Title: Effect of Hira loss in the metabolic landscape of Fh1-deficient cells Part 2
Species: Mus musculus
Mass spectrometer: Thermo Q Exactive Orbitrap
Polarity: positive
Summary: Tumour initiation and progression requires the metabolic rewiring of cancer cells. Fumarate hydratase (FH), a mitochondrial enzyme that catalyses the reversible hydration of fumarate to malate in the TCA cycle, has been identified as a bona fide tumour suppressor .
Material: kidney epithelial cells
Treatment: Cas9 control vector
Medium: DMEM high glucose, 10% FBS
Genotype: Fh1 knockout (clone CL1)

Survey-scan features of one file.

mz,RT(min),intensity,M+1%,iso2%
118.083,6.12,7.5e5,-,-
79.125,6.12,2.2e5,-,-
384.180,6.12,2.0e5,-,-
410.184,6.12,1.9e5,-,-
127.133,6.14,2.0e5,-,-
122.071,6.14,1.6e5,-,-
158.081,6.14,1.2e5,-,-
81.134,6.16,3.5e5,-,-
394.189,6.16,2.5e5,-,-
125.071,6.16,2.0e5,-,-
337.224,6.16,1.3e5,-,-
472.299,6.16,1.2e5,-,-
130.159,6.18,6.3e5,15,-
109.076,6.18,1.8e5,-,-
537.165,6.18,1.2e5,-,-
79.021,6.20,1.1e6,-,-
146.165,6.20,8.7e5,-,-
364.268,6.20,6.7e5,24,-
88.076,6.20,5.9e5,-,-
126.132,6.20,3.5e5,-,-
454.134,6.20,1.7e5,-,-
452.137,6.20,1.6e5,-,-
107.070,6.20,1.6e5,-,-
212.009,6.20,1.5e5,-,-
244.094,6.22,5.2e5,-,-
381.180,6.22,3.0e5,-,-
508.347,6.22,2.5e5,28,-
300.201,6.22,1.7e5,-,-
421.200,6.22,1.6e5,-,-
174.095,6.22,1.3e5,-,-
70.065,6.24,7.9e5,-,-
116.066,6.24,3.9e5,-,-
174.149,6.24,3.3e5,-,-
306.181,6.24,1.2e5,-,-
157.170,6.26,2.7e5,-,-
117.068,6.26,2.2e5,-,-
210.170,6.26,1.6e5,-,-
212.109,6.26,1.6e5,-,-
438.305,6.26,1.4e5,-,-
98.984,6.30,5.3e5,-,-
288.203,6.30,2.7e5,-,-
116.066,6.32,6.2e5,-,-
147.076,6.32,2.5e5,-,-
192.074,6.35,4.5e5,-,-
247.227,6.35,1.3e5,-,-
88.076,6.37,5.4e5,-,-
116.105,6.37,3.7e5,-,-
74.060,6.37,1.5e5,-,-
145.097,6.37,1.3e5,-,-
116.066,6.39,1.0e6,-,-
116.055,6.41,2.6e5,-,-
124.087,6.43,8.8e5,-,-
88.076,6.43,5.1e5,-,-
309.148,6.43,5.1e5,-,-
163.053,6.43,3.6e5,-,-
128.107,6.43,1.2e5,-,-
160.097,6.45,2.5e5,-,-
264.124,6.45,1.2e5,-,-
71.069,6.47,1.9e5,-,-
547.073,6.47,1.5e5,-,-
131.081,6.49,1.1e6,6,-
117.091,6.49,1.7e5,-,-
157.097,6.51,1.2e6,11,-
442.071,6.51,7.2e5,16,-
518.296,6.51,4.5e5,-,-
462.233,6.51,2.0e5,-,-
286.176,6.51,1.2e5,-,-
160.034,6.53,2.0e5,-,-
329.154,6.53,1.6e5,-,-
420.222,6.53,1.3e5,-,-
445.072,6.53,1.3e5,-,-
90.091,6.56,6.4e5,-,-
498.281,6.56,5.2e5,27,-
116.035,6.58,4.5e5,-,-
138.053,6.58,2.2e5,-,-
116.061,6.58,1.8e5,-,-
610.183,6.58,1.2e5,-,-
79.021,6.60,1.0e6,-,-
444.068,6.60,6.2e5,-,-
116.076,6.60,5.6e5,-,-
98.984,6.60,5.2e5,-,-
116.103,6.60,2.9e5,-,-
446.065,6.60,2.3e5,-,-
116.096,6.60,1.7e5,-,-
371.122,6.60,1.5e5,-,-
549.070,6.60,1.5e5,-,-
116.074,6.62,1.0e6,-,-
117.068,6.62,7.2e5,-,-
354.202,6.62,7.0e5,23,-
116.037,6.62,5.5e5,-,-
231.134,6.62,3.1e5,-,-
283.123,6.62,1.7e5,-,-
428.239,6.62,1.7e5,-,-
394.352,6.62,1.3e5,-,-
335.985,6.62,1.2e5,-,-
118.077,6.64,2.4e5,-,-
519.299,6.64,1.8e5,-,-
164.136,6.64,1.4e5,-,-
116.059,6.66,2.8e5,-,-
337.982,6.66,1.3e5,-,-
116.084,6.68,5.0e5,-,-
122.096,6.68,1.2e5,-,-
79.021,6.70,9.4e5,-,-
282.119,6.70,8.0e5,-,-
156.102,6.70,1.6e5,-,-
177.054,6.70,1.3e5,-,-
88.076,6.74,5.4e5,-,-
99.055,6.79,1.5e5,-,-
143.081,6.79,1.2e5,-,-
162.112,6.81,1.4e6,-,-
101.071,6.81,1.7e5,-,-
200.172,6.87,1.7e5,-,-
113.107,6.89,1.6e5,-,-
298.097,6.91,5.0e5,-,-
332.185,6.91,2.4e5,-,-
656.252,6.91,1.3e5,-,-
114.091,6.93,1.2e6,-,-
88.076,6.93,5.4e5,-,-
98.983,6.93,4.5e5,-,-
118.122,6.93,2.1e5,-,-
150.058,6.93,2.1e5,-,-
382.200,6.93,2.0e5,-,-
405.200,6.93,1.2e5,-,-
401.195,6.96,1.9e5,-,-
342.202,6.96,1.9e5,-,-
423.183,6.98,9.4e5,17,-
146.081,6.98,8.5e5,-,-
98.984,6.98,6.2e5,-,-
349.117,7.00,9.4e5,17,-
212.178,7.00,1.8e5,-,-
315.158,7.02,5.3e5,16,-
276.196,7.02,5.1e5,-,-
125.107,7.02,1.3e5,-,-
275.258,7.02,1.2e5,-,-
242.158,7.02,1.2e5,-,-
165.055,7.04,1.3e6,-,-
134.081,7.04,9.0e5,7,-
401.248,7.04,1.8e5,-,-
313.175,7.06,4.7e5,-,-
284.099,7.06,1.7e5,-,-
152.057,7.06,1.3e5,-,-
212.009,7.12,2.2e5,-,-
128.071,7.15,7.7e5,-,-
212.103,7.15,5.7e5,-,-
114.091,7.17,1.1e6,-,-
98.984,7.17,6.1e5,-,-
213.121,7.17,2.5e5,-,-
212.180,7.17,2.3e5,-,-
256.165,7.17,2.1e5,-,-
138.066,7.17,1.5e5,-,-
150.112,7.17,1.3e5,-,-
123.084,7.19,6.2e5,-,-
292.035,7.19,2.9e5,-,-
212.109,7.19,2.8e5,-,-
275.103,7.19,2.1e5,-,-
212.075,7.19,1.2e5,-,-
220.118,7.19,1.2e5,-,-
212.012,7.21,2.4e5,-,-
212.058,7.23,1.4e5,-,-
228.123,7.25,4.5e5,-,-
185.128,7.25,1.6e5,-,-
183.101,7.25,1.3e5,-,-
212.105,7.27,7.0e5,-,-
124.087,7.27,5.3e5,-,-
122.087,7.27,2.4e5,-,-
212.125,7.29,2.0e5,-,-
122.086,7.29,1.9e5,-,-
123.084,7.31,1.3e6,-,-
212.008,7.31,1.7e5,-,-
503.123,7.31,1.3e5,-,-
79.021,7.33,9.3e5,-,-
244.129,7.33,4.4e5,-,-
189.123,7.33,3.9e5,-,-
174.033,7.33,2.2e5,-,-
128.071,7.35,1.3e6,-,-
437.133,7.35,3.1e5,-,-
310.130,7.35,1.6e5,-,-
123.078,7.35,1.3e5,-,-
180.102,7.35,1.2e5,-,-
252.997,7.37,7.1e5,-,-
91.054,7.37,6.1e5,-,-
235.080,7.37,5.1e5,-,-
420.213,7.37,3.2e5,-,-
209.069,7.37,1.6e5,-,-
187.108,7.37,1.2e5,-,-
182.071,7.39,6.4e5,-,-
88.112,7.39,3.4e5,-,-
365.207,7.39,3.1e5,-,-
287.149,7.39,1.9e5,-,-
280.165,7.39,1.5e5,-,-
148.043,7.39,1.3e5,-,-
203.053,7.41,9.4e5,-,-
212.106,7.41,7.0e5,-,-
121.065,7.41,4.3e5,-,-
248.124,7.41,2.9e5,-,-
162.120,7.41,1.6e5,-,-
115.075,7.41,1.4e5,-,-
165.062,7.41,1.4e5,-,-
384.221,7.41,1.3e5,-,-
150.055,7.41,1.2e5,-,-
361.222,7.41,1.2e5,-,-
244.079,7.41,1.2e5,-,-
225.123,7.41,1.2e5,-,-
114.091,7.44,1.1e6,-,-
250.051,7.44,8.9e5,-,-
240.142,7.44,5.2e5,-,-
198.097,7.44,4.8e5,-,-
204.087,7.44,3.8e5,-,-
236.073,7.44,3.5e5,-,-
85.028,7.44,3.0e5,-,-
212.078,7.44,1.8e5,-,-
421.216,7.44,1.4e5,-,-
180.087,7.46,1.3e6,7,-
145.049,7.46,7.0e5,-,-
203.103,7.46,5.6e5,-,-
305.159,7.46,1.6e5,-,-
394.172,7.46,1.5e5,-,-
259.154,7.46,1.5e5,-,-
186.076,7.46,1.3e5,-,-
329.159,7.46,1.2e5,-,-
193.095,7.48,9.1e5,13,-
98.984,7.48,7.2e5,-,-
127.039,7.48,4.2e5,-,-
184.073,7.48,2.4e5,-,-
404.236,7.48,2.2e5,-,-
162.076,7.48,1.2e5,-,-
79.021,7.50,1.0e6,-,-
217.107,7.50,3.1e5,-,-
161.092,7.50,2.6e5,-,-
97.028,7.50,1.6e5,-,-
246.133,7.50,1.6e5,-,-
226.107,7.50,1.3e5,-,-
385.137,7.50,1.3e5,-,-
212.182,7.50,1.2e5,-,-
393.169,7.52,5.9e5,-,-
182.050,7.52,1.7e5,-,-
182.113,7.52,1.5e5,-,-
262.143,7.52,1.3e5,-,-
156.138,7.52,1.3e5,-,-
353.207,7.52,1.2e5,-,-
347.170,7.54,3.6e5,-,-
158.081,7.54,2.9e5,-,-
163.060,7.54,2.1e5,-,-
369.213,7.54,1.8e5,-,-
477.309,7.54,1.6e5,-,-
505.221,7.54,1.5e5,-,-
422.184,7.54,1.3e5,-,-
354.036,7.54,1.2e5,-,-
204.063,7.56,9.0e5,-,-
383.217,7.56,5.7e5,-,-
149.023,7.56,5.0e5,-,-
182.013,7.56,4.0e5,-,-
148.097,7.56,2.4e5,-,-
188.070,7.56,1.9e5,-,-
182.151,7.56,1.7e5,-,-
119.068,7.56,1.7e5,-,-
100.112,7.56,1.5e5,-,-
210.112,7.56,1.4e5,-,-
134.060,7.56,1.2e5,-,-
182.089,7.58,1.1e6,-,-
91.054,7.58,1.1e6,12,-
98.984,7.58,6.8e5,-,-
137.060,7.58,4.5e5,-,-
363.155,7.58,3.4e5,-,-
108.081,7.58,1.7e5,-,-
526.431,7.58,1.3e5,-,-
142.948,7.58,1.2e5,-,-
123.046,7.58,1.2e5,-,-
405.189,7.58,1.2e5,-,-
126.091,7.58,1.2e5,-,-
101.060,7.60,2.6e5,-,-
107.049,7.62,3.2e5,-,-
212.063,7.62,3.2e5,-,-
222.170,7.62,1.9e5,-,-
227.048,7.62,1.9e5,-,-
160.076,7.62,1.7e5,-,-
91.054,7.64,9.5e5,-,-
212.112,7.64,2.6e5,-,-
165.066,7.64,1.5e5,-,-
165.113,7.64,1.3e5,-,-
166.054,7.64,1.2e5,-,-
95.049,7.66,8.1e5,-,-
98.984,7.66,7.0e5,-,-
182.106,7.66,3.7e5,-,-
103.054,7.66,3.4e5,-,-
136.081,7.66,2.2e5,-,-
288.150,7.66,2.2e5,-,-
142.086,7.66,2.1e5,-,-
77.038,7.66,1.7e5,-,-
122.096,7.66,1.3e5,-,-
144.081,7.66,1.2e5,-,-
229.118,7.66,1.2e5,-,-
212.091,7.68,1.4e6,-,-
182.073,7.68,1.3e6,-,-
226.045,7.68,1.2e6,-,-
160.133,7.68,1.1e6,-,-
182.091,7.68,8.9e5,-,-
183.078,7.68,8.3e5,-,-
164.071,7.68,4.9e5,-,-
182.055,7.68,4.4e5,-,-
88.076,7.68,4.1e5,-,-
212.081,7.68,3.2e5,-,-
193.134,7.68,2.9e5,-,-
172.097,7.68,2.3e5,-,-
212.075,7.68,2.1e5,-,-
154.086,7.68,1.3e5,-,-
118.065,7.70,1.2e6,-,-
121.065,7.70,7.2e5,-,-
137.060,7.70,3.8e5,-,-
308.091,7.70,2.4e5,-,-
212.127,7.70,2.3e5,-,-
109.065,7.70,2.1e5,-,-
120.065,7.70,1.9e5,-,-
115.095,7.70,1.3e5,-,-
182.088,7.73,7.3e5,-,-
182.098,7.73,3.4e5,-,-
182.068,7.73,3.0e5,-,-
136.081,7.73,2.2e5,-,-
134.081,7.73,1.7e5,-,-
212.072,7.73,1.7e5,-,-
79.021,7.75,8.5e5,-,-
206.081,7.75,4.3e5,-,-
191.111,7.75,2.0e5,-,-
429.101,7.75,2.0e5,-,-
166.053,7.75,1.8e5,-,-
136.062,7.77,4.1e5,-,-
212.078,7.77,2.1e5,-,-
212.009,7.77,2.0e5,-,-
107.049,7.79,1.6e5,-,-
124.087,7.81,5.8e5,-,-
87.044,7.81,4.7e5,-,-
147.115,7.81,1.4e5,-,-
212.134,7.81,1.2e5,-,-
104.107,7.83,2.2e5,-,-
212.105,7.85,4.7e5,-,-
212.062,7.85,1.9e5,-,-
146.124,7.87,1.8e5,-,-
212.181,7.87,1.6e5,-,-
158.154,7.89,2.6e5,-,-
114.091,7.93,9.2e5,-,-
144.102,7.93,3.6e5,-,-
524.559,7.93,1.3e5,-,-
137.080,7.96,4.8e5,-,-
79.021,7.98,7.6e5,-,-
98.984,7.98,4.4e5,-,-
124.087,7.98,4.1e5,-,-
79.229,8.00,4.3e5,-,-
178.123,8.02,1.2e5,-,-
124.087,8.04,4.5e5,-,-
601.069,8.10,1.8e5,-,-
392.051,8.10,1.7e5,-,-
114.091,8.12,8.6e5,-,-
79.229,8.12,5.7e5,-,-
79.007,8.14,3.9e5,-,-
420.550,8.14,2.3e5,-,-
79.228,8.17,4.1e5,-,-
498.057,8.17,2.0e5,-,-
708.073,8.17,1.5e5,-,-
548.066,8.17,1.2e5,-,-
525.559,8.17,1.2e5,-,-
394.048,8.17,1.2e5,-,-
104.071,8.19,7.1e5,-,-
603.067,8.19,5.9e5,-,-
79.006,8.19,3.0e5,-,-
344.042,8.19,2.5e5,-,-
339.048,8.19,2.5e5,-,-
230.046,8.19,1.6e5,-,-
421.549,8.19,1.5e5,-,-
711.569,8.19,1.2e5,-,-
342.044,8.21,1.1e6,-,-
181.037,8.21,2.5e5,-,-
452.045,8.21,2.4e5,-,-
557.052,8.21,1.9e5,-,-
364.552,8.21,1.3e5,-,-
337.051,8.21,1.3e5,-,-
391.053,8.23,1.2e6,-,-
660.063,8.23,9.1e5,11,-
179.040,8.23,8.6e5,-,-
450.048,8.23,8.4e5,-,-
417.555,8.23,2.7e5,-,-
611.055,8.23,2.7e5,-,-
500.054,8.23,2.3e5,-,-
473.554,8.23,2.0e5,-,-
712.566,8.23,1.7e5,-,-
470.558,8.23,1.6e5,-,-
366.549,8.23,1.6e5,-,-
341.045,8.23,1.4e5,-,-
507.045,8.23,1.2e5,-,-
285.047,8.25,1.2e6,-,-
605.063,8.25,1.1e6,43,102
658.066,8.25,8.4e5,-,-
550.063,8.25,8.3e5,-,-
283.050,8.25,7.6e5,-,-
117.066,8.25,6.6e5,-,-
445.054,8.25,4.2e5,-,-
447.051,8.25,4.1e5,-,-
418.553,8.25,3.0e5,-,-
875.071,8.25,2.8e5,74,49
604.064,8.25,2.7e5,-,-
872.077,8.25,2.3e5,-,-
